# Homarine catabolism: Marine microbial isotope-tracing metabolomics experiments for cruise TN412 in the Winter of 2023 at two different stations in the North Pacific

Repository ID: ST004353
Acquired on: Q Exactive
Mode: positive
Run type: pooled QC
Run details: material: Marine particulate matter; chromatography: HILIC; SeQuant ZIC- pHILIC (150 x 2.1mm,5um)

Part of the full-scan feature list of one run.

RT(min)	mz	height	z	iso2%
20.19	123.041	2.0e5	-	-
20.21	180.045	4.0e4	-	-
20.26	124.087	1.0e5	-	-
20.29	157.029	3.3e4	-	-
20.30	62.061	2.1e5	-	-
20.33	297.960	6.1e4	-	-
20.45	124.087	9.5e4	-	-
20.48	123.041	2.0e5	-	-
20.48	280.984	2.3e4	-	-
20.53	62.061	2.0e5	-	-
20.53	124.042	2.6e4	-	-
20.54	77.039	3.5e4	-	-
20.57	119.069	1.3e5	-	-
20.60	86.061	9.0e4	-	-
20.65	120.024	1.7e5	-	-
20.68	62.061	1.9e5	-	-
20.68	60.045	1.6e5	-	-
20.68	137.082	3.4e4	-	-
20.72	186.953	6.3e4	-	-
20.75	200.968	3.9e4	-	-
20.75	141.983	3.5e4	-	-
20.75	194.998	2.5e4	-	-
20.80	62.061	1.9e5	-	-
20.80	77.039	3.7e4	-	-
20.81	156.991	5.5e4	-	-
20.81	214.984	4.1e4	-	-
20.81	180.982	3.4e4	-	-
20.83	124.087	1.0e5	-	-
20.83	164.067	7.8e4	-	-
20.83	207.018	5.0e4	-	-
20.83	209.013	2.3e4	-	-
20.86	119.040	1.9e5	-	-
20.89	306.953	2.3e4	-	-
20.91	60.045	1.6e5	-	-
21.02	92.037	1.5e5	-	-
21.02	139.988	9.7e4	-	-
21.02	193.002	5.4e4	-	-
21.04	72.082	1.4e5	-	-
21.04	124.087	8.8e4	-	-
21.04	112.062	7.2e4	-	-
